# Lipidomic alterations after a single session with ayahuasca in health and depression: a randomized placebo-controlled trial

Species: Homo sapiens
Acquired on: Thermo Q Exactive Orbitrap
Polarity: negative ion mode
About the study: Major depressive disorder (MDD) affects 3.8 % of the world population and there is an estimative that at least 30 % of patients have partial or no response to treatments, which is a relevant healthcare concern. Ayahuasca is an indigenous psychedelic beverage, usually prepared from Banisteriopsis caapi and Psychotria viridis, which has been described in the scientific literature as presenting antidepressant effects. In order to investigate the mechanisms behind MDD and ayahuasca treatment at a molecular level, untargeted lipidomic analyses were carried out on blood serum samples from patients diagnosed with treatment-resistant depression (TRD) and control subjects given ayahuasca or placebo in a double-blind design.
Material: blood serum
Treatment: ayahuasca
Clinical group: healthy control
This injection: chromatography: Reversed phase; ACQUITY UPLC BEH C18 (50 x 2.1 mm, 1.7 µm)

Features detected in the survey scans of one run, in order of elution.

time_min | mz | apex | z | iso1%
0.26 | 172.9656 | 1.2e5 | - | -
0.26 | 235.9280 | 1.0e5 | - | -
0.26 | 289.9155 | 9.3e4 | - | -
0.26 | 352.8740 | 7.9e4 | - | -
0.27 | 350.8604 | 4.0e5 | - | -
0.27 | 450.8431 | 1.8e5 | - | -
0.27 | 116.9344 | 9.7e4 | - | -
0.27 | 270.8897 | 8.4e4 | - | -
0.28 | 426.8527 | 3.2e5 | - | -
0.28 | 273.8832 | 3.1e5 | - | -
0.28 | 522.8406 | 3.0e5 | - | -
0.28 | 286.8987 | 1.7e5 | - | -
0.28 | 132.9001 | 1.2e5 | - | -
0.28 | 301.1293 | 1.0e5 | - | -
0.28 | 369.8822 | 8.4e4 | - | -
0.28 | 303.1448 | 8.1e4 | - | -
0.28 | 303.1084 | 6.7e4 | - | -
0.29 | 127.0764 | 9.1e4 | - | -
0.29 | 350.8500 | 8.4e4 | - | -
0.29 | 414.8214 | 6.9e4 | - | -
0.31 | 125.9001 | 2.8e5 | - | -
0.31 | 502.8336 | 1.7e5 | - | -
0.31 | 351.8601 | 1.5e5 | - | -
0.31 | 136.9358 | 1.3e5 | - | -
0.31 | 388.8792 | 8.9e4 | - | -
0.31 | 431.2282 | 8.3e4 | - | -
0.31 | 271.2281 | 7.8e4 | - | -
0.31 | 401.2180 | 7.5e4 | - | -
0.32 | 430.9908 | 2.1e5 | - | -
0.32 | 521.8434 | 1.6e5 | - | -
0.32 | 494.8278 | 1.3e5 | - | -
0.32 | 200.9453 | 7.8e4 | - | -
0.33 | 572.8052 | 2.1e5 | 1 | 49
0.33 | 294.9424 | 1.4e5 | - | -
0.33 | 503.0306 | 1.2e5 | - | -
0.33 | 350.8723 | 1.2e5 | - | -
0.33 | 272.8946 | 7.0e4 | - | -
0.33 | 354.8539 | 6.8e4 | - | -
0.34 | 519.2399 | 1.5e5 | - | -
0.34 | 428.8377 | 1.3e5 | - | -
0.34 | 470.8279 | 1.1e5 | - | -
0.34 | 768.6869 | 7.0e4 | - | -
0.36 | 335.8959 | 3.9e5 | - | -
0.36 | 445.8629 | 2.9e5 | - | -
0.36 | 329.9585 | 1.8e5 | - | -
0.36 | 213.0769 | 8.5e4 | - | -
0.36 | 415.2335 | 7.1e4 | - | -
0.37 | 412.8247 | 3.2e5 | - | -
0.37 | 358.9516 | 2.7e5 | - | -
0.37 | 688.7132 | 2.2e5 | 1 | 39
0.37 | 125.8999 | 1.9e5 | - | -
0.37 | 373.1865 | 1.2e5 | - | -
0.37 | 407.9359 | 6.7e4 | - | -
0.38 | 431.8350 | 3.6e5 | - | -
0.38 | 509.8122 | 3.4e5 | - | -
0.38 | 432.9880 | 1.3e5 | - | -
0.38 | 379.0549 | 9.9e4 | - | -
0.38 | 402.9953 | 8.0e4 | - | -
0.38 | 301.1654 | 8.0e4 | - | -
0.39 | 490.8015 | 1.3e5 | - | -
0.39 | 261.1344 | 8.0e4 | - | -
0.39 | 403.1972 | 6.8e4 | - | -
0.40 | 598.8206 | 1.4e5 | - | -
0.40 | 415.8706 | 1.2e5 | - | -
0.40 | 165.0408 | 8.3e4 | - | -
0.40 | 310.9567 | 7.3e4 | - | -
0.40 | 396.8605 | 6.6e4 | - | -
0.41 | 490.8512 | 3.3e5 | 1 | 29
0.41 | 237.9503 | 2.6e5 | - | -
0.41 | 172.9499 | 1.3e5 | - | -
0.41 | 413.8238 | 1.1e5 | - | -
0.41 | 504.8307 | 1.1e5 | - | -
0.41 | 353.8566 | 1.0e5 | - | -
0.41 | 523.8403 | 8.5e4 | - | -
0.43 | 236.9531 | 3.5e5 | - | -
0.43 | 406.9361 | 2.7e5 | - | -
0.43 | 413.8732 | 2.0e5 | - | -
0.43 | 425.8558 | 1.9e5 | - | -
0.43 | 360.9484 | 1.3e5 | - | -
0.43 | 394.8632 | 1.1e5 | - | -
0.43 | 568.8281 | 1.1e5 | - | -
0.43 | 489.2479 | 9.1e4 | - | -
0.43 | 116.9345 | 8.7e4 | - | -
0.43 | 345.1553 | 7.9e4 | - | -
0.43 | 298.1564 | 7.6e4 | - | -
0.43 | 401.2179 | 7.2e4 | - | -
0.43 | 478.9755 | 6.9e4 | - | -
0.43 | 454.9810 | 6.5e4 | - | -
0.44 | 552.7667 | 1.5e5 | - | -
0.44 | 378.9405 | 1.1e5 | - | -
0.44 | 298.9660 | 8.8e4 | - | -
0.44 | 149.0608 | 8.2e4 | - | -
0.44 | 625.8398 | 8.1e4 | - | -
0.44 | 364.9853 | 7.1e4 | - | -
0.44 | 225.1132 | 7.0e4 | - | -
0.45 | 230.9347 | 1.5e5 | - | -
0.45 | 296.9199 | 1.3e5 | - | -
0.45 | 766.6902 | 1.3e5 | 1 | 61
0.45 | 484.9135 | 1.0e5 | - | -
0.45 | 249.1495 | 6.9e4 | - | -
0.46 | 512.8384 | 1.5e5 | - | -
0.46 | 331.1762 | 1.0e5 | - | -
0.46 | 122.0329 | 8.9e4 | - | -
0.46 | 431.2284 | 7.2e4 | - | -
0.46 | 353.9484 | 6.6e4 | - | -
0.47 | 203.0236 | 1.2e5 | - | -
0.47 | 310.9483 | 7.3e4 | - | -
0.49 | 547.8630 | 2.6e5 | - | -
0.49 | 471.8823 | 1.6e5 | - | -
0.49 | 452.8733 | 1.4e5 | - | -
0.49 | 472.8417 | 9.0e4 | - | -
0.49 | 209.0671 | 8.0e4 | - | -
0.49 | 183.0047 | 7.3e4 | - | -
0.49 | 567.2244 | 7.2e4 | - | -
0.49 | 294.8957 | 6.4e4 | - | -
0.49 | 254.9494 | 6.4e4 | - | -
0.50 | 510.8097 | 2.4e5 | 1 | 42
0.50 | 375.8939 | 2.2e5 | - | -
0.50 | 470.8849 | 2.2e5 | - | -
0.50 | 630.7438 | 1.5e5 | - | -
0.50 | 271.1188 | 8.6e4 | - | -
0.50 | 175.9542 | 8.0e4 | - | -
0.50 | 219.0072 | 7.7e4 | - | -
0.50 | 250.9352 | 7.1e4 | - | -
0.50 | 414.8209 | 7.0e4 | - | -
0.51 | 451.8749 | 2.8e5 | - | -
0.51 | 551.7687 | 1.7e5 | - | -
0.51 | 285.2073 | 9.7e4 | - | -
0.51 | 690.7107 | 8.2e4 | - | -
0.51 | 240.0589 | 8.1e4 | - | -
0.51 | 808.6457 | 7.1e4 | - | -
0.52 | 188.8975 | 2.6e5 | - | -
0.52 | 376.9440 | 1.6e5 | - | -
0.52 | 370.9228 | 8.9e4 | - | -
0.52 | 155.1077 | 7.5e4 | - | -
0.52 | 112.0016 | 6.8e4 | - | -
0.54 | 433.9551 | 2.1e5 | 1 | 26
0.54 | 529.8520 | 1.1e5 | - | -
0.54 | 548.8623 | 1.0e5 | - | -
0.54 | 550.8597 | 1.0e5 | - | -
0.54 | 415.2335 | 6.7e4 | - | -
0.54 | 468.3076 | 6.7e4 | - | -
0.55 | 125.9001 | 1.6e5 | - | -
0.55 | 290.1691 | 8.1e4 | - | -
0.55 | 357.9745 | 8.1e4 | - | -
0.55 | 632.7714 | 7.4e4 | - | -
0.55 | 239.0957 | 7.1e4 | - | -
0.55 | 403.1972 | 6.9e4 | - | -
0.56 | 385.9704 | 1.9e5 | 1 | 31
0.56 | 350.8499 | 8.8e4 | - | -
0.56 | 329.1605 | 7.0e4 | - | -
0.57 | 307.9931 | 3.4e5 | 1 | 26
0.57 | 130.9922 | 2.9e5 | - | -
0.57 | 546.2591 | 2.1e5 | 1 | 40
0.57 | 452.0720 | 1.0e5 | - | -
0.58 | 458.0100 | 1.5e5 | - | -
0.58 | 470.2800 | 8.7e4 | - | -
0.58 | 513.8384 | 7.1e4 | - | -
0.60 | 470.2611 | 7.8e4 | - | -
0.60 | 127.0764 | 7.4e4 | - | -
0.60 | 453.8722 | 6.5e4 | - | -
0.62 | 216.0087 | 6.5e4 | - | -
0.64 | 249.1495 | 7.2e4 | - | -
0.68 | 141.0108 | 2.2e5 | - | -
0.68 | 172.9502 | 1.1e5 | - | -
0.68 | 199.0527 | 7.9e4 | - | -
0.68 | 154.9952 | 6.4e4 | - | -
0.71 | 146.9596 | 1.4e5 | - | -
0.71 | 394.9032 | 7.6e4 | - | -
0.73 | 213.0769 | 6.6e4 | - | -
0.74 | 126.9051 | 1.9e5 | - | -
0.74 | 274.8968 | 1.3e5 | - | -
0.74 | 170.9847 | 1.3e5 | - | -
0.74 | 467.3115 | 1.2e5 | - | -
0.74 | 115.0037 | 1.0e5 | - | -
0.74 | 258.9036 | 6.5e4 | - | -
0.76 | 260.8733 | 1.9e5 | - | -
0.76 | 364.9510 | 1.6e5 | - | -
0.76 | 144.0275 | 1.6e5 | - | -
0.76 | 239.9796 | 1.5e5 | - | -
0.76 | 201.9968 | 1.3e5 | - | -
0.76 | 334.8633 | 1.0e5 | - | -
0.76 | 314.8889 | 9.2e4 | - | -
0.76 | 342.8760 | 8.5e4 | - | -
0.76 | 216.9093 | 7.9e4 | - | -
0.76 | 159.9755 | 7.2e4 | - | -
0.76 | 167.0713 | 6.7e4 | - | -
0.77 | 131.0350 | 3.4e5 | - | -
0.77 | 117.0194 | 2.4e5 | - | -
0.77 | 173.0454 | 1.2e5 | - | -
0.77 | 255.0877 | 7.8e4 | - | -
0.77 | 396.8919 | 7.2e4 | - | -
0.77 | 118.9420 | 7.0e4 | - | -
0.77 | 253.1445 | 6.6e4 | - | -
0.77 | 202.9410 | 6.5e4 | - | -
0.78 | 125.9002 | 1.5e5 | - | -
0.78 | 445.2080 | 1.4e5 | - | -
0.78 | 398.9272 | 6.9e4 | - | -
0.79 | 315.1449 | 1.8e5 | - | -
0.79 | 478.9337 | 1.7e5 | - | -
0.79 | 146.9599 | 1.6e5 | - | -
0.79 | 181.0507 | 8.8e4 | - | -
0.79 | 229.1443 | 8.7e4 | - | -
0.79 | 301.1293 | 6.5e4 | - | -
0.81 | 227.0530 | 7.3e4 | - | -
0.82 | 418.9127 | 3.1e5 | - | -
0.82 | 327.0004 | 9.8e4 | - | -
0.82 | 203.0926 | 9.6e4 | - | -
0.82 | 149.0607 | 9.5e4 | - | -
0.82 | 137.0356 | 7.9e4 | - | -
0.82 | 128.0353 | 7.7e4 | - | -
0.82 | 358.8913 | 7.5e4 | - | -
0.82 | 203.0232 | 7.4e4 | - | -
0.83 | 306.0265 | 2.2e5 | - | -
0.83 | 209.0043 | 2.0e5 | - | -
0.83 | 297.0078 | 1.4e5 | - | -
0.83 | 159.1025 | 1.1e5 | - | -
0.83 | 113.0245 | 7.5e4 | - | -
0.83 | 147.9703 | 6.7e4 | - | -
0.84 | 141.0260 | 1.1e5 | - | -
0.84 | 116.0798 | 7.0e4 | - | -
0.84 | 213.1133 | 6.8e4 | - | -
0.85 | 178.0954 | 9.2e4 | - | -
0.85 | 309.1710 | 6.7e4 | - | -
0.87 | 141.0215 | 4.0e5 | - | -
0.87 | 144.0277 | 2.9e5 | - | -
0.87 | 140.9712 | 2.1e5 | - | -
0.87 | 146.9599 | 1.9e5 | - | -
0.87 | 125.9000 | 1.3e5 | - | -
0.87 | 378.1533 | 1.3e5 | - | -
0.87 | 327.2539 | 7.5e4 | - | -
0.87 | 463.0122 | 7.1e4 | - | -
0.87 | 113.0608 | 7.0e4 | - | -
0.88 | 375.1786 | 2.6e5 | - | -
0.88 | 269.1314 | 2.6e5 | - | -
0.88 | 236.1053 | 2.5e5 | - | -
0.88 | 239.1289 | 2.1e5 | - | -
0.88 | 418.9670 | 1.8e5 | - | -
0.88 | 500.9158 | 1.1e5 | - | -
0.88 | 415.8867 | 1.1e5 | - | -
0.88 | 449.1499 | 9.3e4 | - | -
0.88 | 147.0131 | 9.1e4 | - | -
0.88 | 195.1389 | 8.0e4 | - | -
0.89 | 242.1762 | 1.8e5 | - | -
0.89 | 181.0094 | 1.7e5 | - | -
0.89 | 221.1547 | 1.0e5 | - | -
0.89 | 176.9836 | 9.4e4 | - | -
0.89 | 146.9741 | 7.4e4 | - | -
0.89 | 416.8840 | 6.9e4 | - | -
0.90 | 255.9601 | 2.1e5 | 1 | 28
0.90 | 265.1480 | 1.3e5 | - | -
0.90 | 436.8578 | 8.5e4 | - | -
0.90 | 141.0040 | 6.4e4 | - | -
0.92 | 358.9453 | 3.1e5 | - | -
0.92 | 316.9243 | 1.8e5 | - | -
0.92 | 141.0628 | 1.8e5 | - | -
0.92 | 314.8732 | 1.2e5 | - | -
0.92 | 221.1820 | 7.2e4 | - | -
0.92 | 360.8789 | 6.7e4 | - | -
0.93 | 397.9306 | 1.2e5 | - | -
0.93 | 299.1497 | 8.4e4 | - | -
0.93 | 516.8096 | 8.4e4 | - | -
0.93 | 616.8227 | 7.7e4 | - | -
0.94 | 496.8901 | 1.7e5 | - | -
0.94 | 249.1495 | 6.9e4 | - | -
0.96 | 141.0612 | 2.3e5 | - | -
0.96 | 474.8537 | 2.2e5 | - | -
0.96 | 141.0243 | 2.0e5 | - | -
0.96 | 345.0153 | 1.3e5 | - | -
0.96 | 440.9490 | 1.3e5 | - | -
0.96 | 125.0431 | 1.2e5 | - | -
0.96 | 388.0294 | 9.1e4 | - | -
0.98 | 146.9720 | 2.0e5 | - | -
0.98 | 230.0281 | 1.5e5 | - | -
0.98 | 373.0103 | 1.4e5 | - | -
0.98 | 284.9905 | 8.5e4 | - | -
0.98 | 259.1552 | 7.1e4 | - | -
0.99 | 147.9629 | 2.1e5 | - | -
0.99 | 141.0072 | 1.1e5 | - | -
0.99 | 467.1917 | 1.0e5 | - | -
0.99 | 329.1604 | 1.0e5 | - | -
0.99 | 277.1808 | 1.0e5 | - | -
0.99 | 463.0122 | 8.9e4 | - | -
0.99 | 146.9194 | 8.0e4 | - | -
0.99 | 203.0231 | 6.9e4 | - | -
1.00 | 127.9965 | 1.8e5 | - | -
1.00 | 118.9695 | 1.6e5 | - | -
1.00 | 194.9398 | 1.5e5 | - | -
1.00 | 469.0290 | 1.2e5 | - | -
1.00 | 433.2081 | 9.5e4 | - | -
1.00 | 141.0282 | 8.5e4 | - | -
1.00 | 337.9652 | 8.4e4 | - | -
1.00 | 337.2360 | 7.4e4 | - | -
1.00 | 215.1652 | 6.5e4 | - | -
1.01 | 556.8566 | 1.4e5 | - | -
1.01 | 217.0483 | 9.9e4 | - | -
1.01 | 331.1760 | 7.7e4 | - | -
1.01 | 407.1709 | 7.4e4 | - | -
1.01 | 257.1030 | 6.9e4 | - | -
1.03 | 375.1811 | 2.0e5 | - | -
1.03 | 291.0076 | 1.7e5 | - | -
1.03 | 125.9000 | 1.2e5 | - | -
1.03 | 240.9453 | 1.1e5 | - | -
1.03 | 263.0125 | 1.0e5 | - | -
1.03 | 136.0166 | 7.2e4 | - | -
1.04 | 336.9096 | 3.4e5 | - | -
1.04 | 421.1868 | 3.1e5 | - | -
1.04 | 224.0233 | 2.3e5 | - | -
1.04 | 181.0716 | 8.5e4 | - | -
1.04 | 301.1654 | 7.4e4 | - | -
1.04 | 333.1113 | 6.9e4 | - | -
1.04 | 417.3220 | 6.8e4 | - | -
1.05 | 143.9913 | 2.5e5 | - | -
1.05 | 297.1343 | 2.4e5 | - | -
1.05 | 277.1080 | 1.8e5 | - | -
1.05 | 487.3058 | 1.3e5 | - | -
1.05 | 357.1553 | 1.2e5 | - | -
1.05 | 475.8534 | 7.2e4 | - | -
1.05 | 393.1712 | 6.9e4 | - | -
1.06 | 514.3243 | 1.9e5 | - | -
1.06 | 480.1873 | 1.1e5 | - | -
1.06 | 146.9180 | 8.4e4 | - | -
1.06 | 389.1816 | 7.1e4 | - | -
1.06 | 255.1239 | 6.9e4 | - | -
1.06 | 141.0355 | 6.6e4 | - | -
1.06 | 122.0248 | 6.5e4 | - | -
1.08 | 453.1685 | 2.0e5 | - | -
1.08 | 356.9760 | 1.3e5 | - | -
1.08 | 172.9652 | 9.8e4 | - | -
1.09 | 396.1459 | 9.5e4 | - | -
1.09 | 616.8231 | 8.5e4 | - | -
1.09 | 455.1652 | 6.6e4 | - | -
1.10 | 396.8762 | 1.5e5 | - | -
1.10 | 392.8506 | 6.9e4 | - | -
1.10 | 253.1444 | 6.7e4 | - | -
1.11 | 769.3357 | 1.1e5 | - | -
1.11 | 401.2177 | 8.4e4 | - | -
1.11 | 139.0230 | 8.2e4 | - | -
1.11 | 470.2784 | 6.5e4 | - | -
1.12 | 793.3807 | 2.7e5 | 1 | 51
1.12 | 796.3548 | 1.6e5 | - | -
1.12 | 146.9185 | 8.7e4 | - | -
1.12 | 387.2024 | 6.5e4 | - | -
1.14 | 141.0067 | 8.4e4 | - | -
1.14 | 272.8832 | 7.1e4 | - | -
1.14 | 519.2233 | 6.9e4 | - | -
1.14 | 283.1914 | 6.6e4 | - | -
1.15 | 144.0277 | 2.4e5 | - | -
1.15 | 140.9725 | 2.3e5 | - | -
1.15 | 256.9579 | 1.7e5 | - | -
1.16 | 474.9078 | 7.5e4 | - | -
1.17 | 243.1600 | 9.5e4 | - | -
1.17 | 452.8724 | 6.9e4 | - | -
1.17 | 374.9488 | 6.8e4 | - | -
1.17 | 403.1966 | 6.6e4 | - | -
1.19 | 835.3903 | 1.0e5 | - | -
1.19 | 470.8278 | 6.7e4 | - | -
1.20 | 326.1876 | 1.9e5 | - | -
1.20 | 407.1870 | 8.6e4 | - | -
1.20 | 159.9755 | 6.5e4 | - | -
1.21 | 219.1057 | 3.2e5 | - | -
1.21 | 172.9654 | 9.0e4 | - | -
1.21 | 141.0288 | 7.0e4 | - | -
1.22 | 410.1621 | 1.3e5 | - | -
1.24 | 445.1866 | 3.0e5 | 1 | 24
1.24 | 155.1077 | 9.7e4 | - | -
1.24 | 357.9745 | 8.3e4 | - | -
1.25 | 722.3185 | 2.0e5 | 1 | 46
1.25 | 230.9346 | 6.9e4 | - | -
1.26 | 719.3437 | 2.9e5 | 1 | 47
1.26 | 695.2986 | 1.1e5 | - | -
1.27 | 171.0200 | 7.8e4 | - | -
1.27 | 243.9529 | 7.2e4 | - | -
1.30 | 755.0716 | 8.1e4 | - | -
1.30 | 117.0558 | 7.4e4 | - | -
1.31 | 758.0466 | 2.1e5 | 1 | 41
1.32 | 172.9651 | 9.0e4 | - | -
1.32 | 476.8510 | 7.0e4 | - | -
1.33 | 146.9600 | 1.8e5 | - | -
1.33 | 270.9262 | 8.7e4 | - | -
1.33 | 147.0140 | 7.6e4 | - | -
1.35 | 141.0111 | 3.7e5 | - | -
1.35 | 467.3133 | 1.5e5 | - | -
1.35 | 424.1779 | 8.2e4 | - | -
1.35 | 229.1443 | 7.4e4 | - | -
1.35 | 197.0818 | 6.9e4 | - | -
1.35 | 376.9437 | 6.8e4 | - | -
1.36 | 430.8605 | 1.3e5 | - | -
1.36 | 434.8862 | 8.0e4 | - | -
1.36 | 175.9540 | 7.3e4 | - | -
1.37 | 352.9379 | 1.4e5 | - | -
1.37 | 169.9359 | 6.7e4 | - | -
1.38 | 330.9015 | 2.0e5 | - | -
1.38 | 412.9047 | 2.0e5 | - | -
1.38 | 162.9398 | 1.5e5 | - | -
1.38 | 402.9998 | 1.2e5 | - | -
1.38 | 761.3540 | 6.6e4 | - | -
1.39 | 320.9969 | 2.7e5 | - | -
1.39 | 144.0277 | 2.5e5 | - | -
1.39 | 270.9350 | 1.7e5 | - | -
